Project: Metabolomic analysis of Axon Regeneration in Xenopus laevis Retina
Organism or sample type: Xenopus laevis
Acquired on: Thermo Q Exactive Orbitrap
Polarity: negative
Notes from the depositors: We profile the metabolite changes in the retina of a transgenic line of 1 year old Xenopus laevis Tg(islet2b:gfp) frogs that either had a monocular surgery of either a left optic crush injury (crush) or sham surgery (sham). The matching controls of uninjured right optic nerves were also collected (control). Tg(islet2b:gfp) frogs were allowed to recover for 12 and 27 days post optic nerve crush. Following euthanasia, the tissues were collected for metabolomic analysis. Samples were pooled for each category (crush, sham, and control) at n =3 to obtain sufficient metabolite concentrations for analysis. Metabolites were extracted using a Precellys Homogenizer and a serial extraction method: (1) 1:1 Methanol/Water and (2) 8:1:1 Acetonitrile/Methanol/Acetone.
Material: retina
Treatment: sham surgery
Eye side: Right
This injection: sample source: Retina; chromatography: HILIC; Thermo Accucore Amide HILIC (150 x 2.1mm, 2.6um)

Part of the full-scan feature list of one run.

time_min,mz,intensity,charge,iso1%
3.62,148.0065,8.3e5,-,-
3.62,257.8194,8.2e5,-,-
3.62,136.8610,6.9e5,-,-
3.62,246.1250,5.3e5,-,-
3.62,137.0082,5.1e5,-,-
3.62,260.1408,5.1e5,-,-
3.62,232.1092,5.0e5,-,-
3.62,156.0559,4.4e5,-,-
3.62,128.9586,4.0e5,-,-
3.62,135.9701,3.8e5,-,-
3.62,212.9790,3.7e5,-,-
3.68,91.0024,2.7e8,-,-
3.75,91.0024,1.6e8,-,-
3.75,218.0932,6.3e6,1,11
3.75,134.8639,1.9e6,-,-
3.75,214.1346,9.7e5,-,-
3.75,136.8621,8.5e5,-,-
3.75,208.0643,8.1e5,-,-
3.75,137.0082,7.9e5,-,-
3.75,286.0812,7.4e5,-,-
3.75,256.0496,6.5e5,-,-
3.75,235.0835,5.0e5,-,-
3.75,158.9902,4.2e5,-,-
3.75,84.9499,3.7e5,-,-
3.75,210.0614,3.4e5,-,-
3.76,91.0024,1.8e8,-,-
3.76,172.0873,4.0e7,1,10
3.76,132.8669,2.9e6,-,-
3.76,186.1031,8.9e5,-,-
3.76,200.1189,8.1e5,-,-
3.76,148.0065,4.6e5,-,-
3.76,173.0844,4.4e5,-,-
3.78,91.0024,1.5e8,-,-
3.82,144.9225,4.3e5,-,-
3.83,91.0024,2.1e8,-,-
3.87,91.0006,2.8e6,-,-
3.87,187.8604,9.8e5,-,-
3.89,90.9996,6.6e5,-,-
3.90,132.8668,4.6e6,-,-
3.90,190.9279,4.6e6,1,3
3.90,612.3313,3.2e6,1,43
3.90,134.8639,2.8e6,-,-
3.90,134.8650,1.9e6,-,-
3.90,566.3468,1.2e6,-,-
3.90,235.9260,6.0e5,-,-
3.90,82.9528,5.2e5,-,-
3.90,204.9437,5.0e5,-,-
3.90,500.2785,3.5e5,1,49
3.90,148.0064,3.4e5,-,-
3.92,91.0024,5.6e8,1,0
3.92,105.0181,2.9e6,-,-
3.92,137.0082,1.2e6,-,-
3.94,91.0024,5.3e8,1,0
3.94,89.0232,1.1e6,-,-
3.96,216.8766,1.0e6,-,-
3.96,145.0497,3.7e5,-,-
3.97,112.9844,1.2e7,1,4
3.99,197.8074,2.0e6,-,-
3.99,146.9377,1.0e6,-,-
3.99,135.0302,8.2e5,-,-
3.99,224.8266,4.6e5,-,-
3.99,265.1480,4.3e5,-,-
3.99,191.8545,3.8e5,-,-
3.99,207.9182,3.3e5,-,-
4.01,214.8796,1.1e7,-,-
4.01,241.8988,8.9e6,-,-
4.01,218.0932,6.7e6,-,-
4.01,173.0906,6.3e6,1,6
4.01,132.8668,6.2e6,-,-
4.01,190.9279,5.4e6,1,4
4.01,187.8604,4.3e6,1,2
4.01,235.0835,4.0e6,1,10
4.01,162.9815,2.5e6,-,-
4.01,155.8733,2.2e6,-,-
4.01,286.0811,2.0e6,1,11
4.01,189.9309,1.8e6,-,-
4.01,136.8621,1.7e6,-,-
4.01,214.1346,1.6e6,-,-
4.01,195.8106,1.5e6,-,-
4.01,221.8002,1.4e6,-,-
4.01,243.8993,1.3e6,-,-
4.01,186.1031,1.3e6,1,15
4.01,223.7983,1.1e6,-,-
4.01,178.9766,1.1e6,-,-
4.01,158.9902,9.5e5,-,-
4.01,107.9927,7.6e5,-,-
4.01,157.8716,7.5e5,-,-
4.01,123.9010,6.9e5,-,-
4.01,212.8842,6.9e5,-,-
4.01,225.7954,6.4e5,-,-
4.01,186.0013,6.1e5,-,-
4.01,240.9019,5.6e5,-,-
4.01,245.8947,5.0e5,-,-
4.01,176.8166,4.5e5,-,-
4.01,178.8148,4.5e5,-,-
4.01,336.0780,4.5e5,-,-
4.01,157.8701,4.2e5,-,-
4.01,222.8295,4.2e5,-,-
4.01,135.0037,4.2e5,-,-
4.01,188.9325,4.0e5,-,-
4.01,172.0833,3.6e5,-,-
4.01,181.0360,3.6e5,-,-
4.01,159.8686,3.2e5,-,-
4.02,91.0024,4.7e8,-,-
4.06,134.8639,3.7e6,-,-
4.06,134.8649,2.4e6,-,-
4.06,200.1188,1.1e6,-,-
4.06,82.9528,6.6e5,-,-
4.06,136.8609,5.4e5,-,-
4.06,90.9933,5.4e5,-,-
4.08,90.9935,1.0e6,-,-
4.08,91.0109,7.2e5,-,-
4.08,90.9793,3.8e5,-,-
4.09,137.0081,1.4e6,-,-
4.09,498.2632,5.4e5,1,26
4.09,586.3157,3.5e5,1,43
4.09,91.0254,3.2e5,-,-
4.11,612.3314,5.0e6,1,34
4.11,524.2786,5.0e6,1,32
4.11,566.3468,2.0e6,1,31
4.11,540.3312,1.2e6,1,31
4.11,538.3155,1.0e6,1,32
4.11,173.0843,5.5e5,-,-
4.11,148.0065,4.9e5,-,-
4.11,588.3315,4.7e5,1,27
4.11,500.2788,3.7e5,1,36
4.13,135.0748,5.3e5,-,-
4.15,91.0024,5.8e8,1,0
4.15,209.0564,1.2e6,-,-
4.16,132.8668,1.3e6,-,-
4.18,91.0024,5.6e8,-,-
4.18,199.8047,3.7e6,-,-
4.18,196.0471,4.8e5,-,-
4.20,91.0024,5.6e8,-,-
4.20,80.9736,7.5e6,-,-
4.22,82.9706,2.5e6,-,-
4.22,137.0081,1.3e6,-,-
4.23,193.8150,6.9e5,-,-
4.25,91.0024,6.8e8,-,-
4.25,135.0748,6.8e5,-,-
4.27,80.9736,7.1e6,-,-
4.27,150.0412,1.3e6,-,-
4.29,91.0023,6.3e8,1,0
4.29,162.8382,2.0e6,-,-
4.30,82.9529,1.0e6,-,-
4.32,91.0024,6.9e8,1,0
4.32,92.0058,1.5e7,-,-
4.32,105.0181,6.6e6,1,4
4.32,91.9976,2.6e6,-,-
4.32,137.0082,1.9e6,-,-
4.32,134.8936,6.5e5,-,-
4.32,103.0137,5.5e5,-,-
4.34,91.0024,7.1e8,1,0
4.34,160.8411,1.9e6,-,-
4.36,80.9736,1.3e7,1,2
4.36,82.9529,1.2e6,-,-
4.36,167.8359,5.6e5,-,-
4.36,88.0027,4.9e5,-,-
4.36,169.8328,4.3e5,-,-
4.36,155.8648,4.1e5,-,-
4.37,134.8936,1.1e6,-,-
4.37,89.0232,1.1e6,-,-
4.37,164.8353,6.7e5,-,-
4.37,91.0257,5.9e5,-,-
4.37,91.0116,5.7e5,-,-
4.37,196.8108,4.0e5,-,-
4.37,90.9794,3.4e5,-,-
4.39,166.0171,7.9e5,-,-
4.39,71.0125,5.8e5,-,-
4.39,602.3026,4.8e5,1,33
4.41,91.0024,5.8e8,-,-
4.41,208.0643,7.5e6,1,12
4.41,255.8222,2.6e6,-,-
4.41,193.8151,1.7e6,-,-
4.41,256.0496,7.8e5,1,9
4.41,84.0078,6.1e5,-,-
4.41,186.0182,4.3e5,-,-
4.41,84.9499,3.9e5,-,-
4.41,140.9851,3.3e5,-,-
4.43,91.0023,6.4e8,-,-
4.43,105.0181,5.8e6,-,-
4.44,91.0024,6.6e8,-,-
4.44,80.9736,1.7e7,-,-
4.44,82.9707,5.8e6,-,-
4.44,257.8193,2.5e6,-,-
4.44,259.8164,1.0e6,-,-
4.46,137.0081,1.4e6,1,7
4.46,153.8677,7.0e5,-,-
4.46,144.9225,5.8e5,-,-
4.46,161.8414,4.6e5,-,-
4.46,116.9274,4.0e5,-,-
4.46,159.8443,3.9e5,-,-
4.46,164.1016,3.6e5,-,-
4.50,91.0024,6.7e8,-,-
4.50,197.8074,6.1e7,1,2
4.50,195.8104,4.6e7,1,2
4.50,80.9736,1.5e7,-,-
4.50,205.8392,1.4e7,1,1
4.50,201.8016,6.5e6,1,3
4.50,209.8334,4.0e6,-,-
